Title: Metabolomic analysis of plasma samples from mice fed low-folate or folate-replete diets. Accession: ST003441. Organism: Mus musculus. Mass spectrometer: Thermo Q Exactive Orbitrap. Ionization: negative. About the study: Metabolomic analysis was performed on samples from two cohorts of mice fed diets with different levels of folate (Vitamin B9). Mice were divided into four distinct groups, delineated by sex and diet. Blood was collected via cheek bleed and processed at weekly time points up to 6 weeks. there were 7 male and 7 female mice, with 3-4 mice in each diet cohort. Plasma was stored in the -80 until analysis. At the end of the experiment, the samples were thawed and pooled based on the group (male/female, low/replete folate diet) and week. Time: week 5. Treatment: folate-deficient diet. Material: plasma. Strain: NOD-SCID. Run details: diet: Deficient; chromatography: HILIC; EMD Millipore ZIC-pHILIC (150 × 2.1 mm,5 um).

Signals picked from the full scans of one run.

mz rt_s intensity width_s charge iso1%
162.078 386 1.1e5 14 - -
128.031 386 1.0e5 14 - -
241.039 386 9.3e4 21 - -
361.968 386 8.5e4 15 - -
407.173 386 6.9e4 11 - -
241.108 386 6.6e4 26 - -
380.130 386 4.4e4 14 - -
238.948 386 4.1e4 11 - -
655.229 386 4.1e4 7 - -
325.091 386 4.0e4 18 - -
381.976 386 3.2e4 22 - -
376.090 386 3.1e4 11 - -
374.116 387 1.1e5 18 - -
142.999 387 8.6e4 20 - -
455.026 387 8.3e4 18 - -
451.137 387 7.0e4 17 - -
437.015 387 5.3e4 18 - -
156.054 387 4.5e4 15 - -
859.538 387 3.8e4 41 - -
265.094 387 3.3e4 13 - -
127.998 387 3.2e4 6 - -
165.092 389 8.1e4 156 - -
640.245 389 5.8e4 13 - -
833.523 389 4.4e4 56 - -
819.261 389 3.0e4 11 - -
440.873 389 2.9e4 50 - -
399.987 389 2.8e4 24 - -
392.127 390 1.0e5 21 - -
484.994 390 4.1e4 18 - -
260.918 390 3.3e4 52 - -
873.610 390 2.9e4 54 - -
296.115 390 2.8e4 52 - -
253.050 391 6.2e4 13 - -
331.029 391 4.3e4 17 - -
414.109 391 3.8e4 14 - -
960.651 391 3.1e4 15 - -
238.987 391 2.8e4 9 - -
265.057 392 1.3e5 21 - -
310.097 392 1.1e5 15 - -
221.155 392 5.3e4 143 - -
281.032 392 3.8e4 21 - -
137.025 392 3.2e4 44 - -
254.016 392 3.2e4 12 - -
160.062 392 3.0e4 19 - -
411.090 393 6.9e4 40 - -
303.766 393 5.3e4 69 - -
294.994 393 3.5e4 37 - -
316.111 393 3.4e4 15 - -
788.132 393 2.7e4 13 - -
328.023 395 1.3e5 25 - -
201.114 395 8.2e4 26 - -
109.041 395 5.1e4 91 - -
467.142 395 4.3e4 44 - -
297.918 395 2.7e4 12 - -
182.013 396 1.0e5 13 - -
310.903 396 7.8e4 13 - -
233.925 396 6.4e4 28 - -
474.844 396 3.6e4 25 - -
185.119 396 3.0e4 52 - -
495.120 397 2.7e5 21 1 21
292.892 397 9.6e4 25 - -
234.922 397 5.5e4 15 - -
167.054 397 3.6e4 31 - -
155.072 397 3.5e4 156 - -
225.077 397 3.0e4 19 - -
348.088 398 2.3e5 21 1 15
229.156 398 6.0e4 19 - -
419.012 398 5.1e4 70 - -
343.064 398 4.4e4 19 - -
361.039 398 3.8e4 11 - -
145.062 398 3.1e4 14 - -
272.019 398 3.0e4 10 - -
120.997 398 2.8e4 14 - -
439.016 398 2.7e4 10 - -
198.865 399 1.3e5 219 - -
106.041 399 7.5e4 8 - -
396.866 399 4.7e4 43 - -
185.057 399 4.6e4 17 - -
414.877 399 3.1e4 21 - -
169.062 399 3.1e4 18 - -
296.764 401 1.8e5 87 - -
114.902 401 4.3e4 41 - -
317.996 401 3.0e4 6 - -
172.062 401 2.8e4 46 - -
192.034 401 2.7e4 9 - -
194.057 402 1.5e5 15 - -
126.020 402 1.2e5 14 - -
340.105 402 1.0e5 14 - -
150.068 402 7.6e4 14 - -
301.141 402 5.4e4 23 - -
140.978 402 3.5e4 17 - -
338.896 402 3.1e4 41 - -
144.030 403 2.0e5 13 - -
249.008 403 1.1e5 15 - -
170.083 403 4.2e4 44 - -
383.699 403 4.1e4 58 - -
385.697 403 3.5e4 70 - -
290.030 403 3.3e4 17 - -
82.030 403 2.8e4 22 - -
292.768 404 1.8e5 100 - -
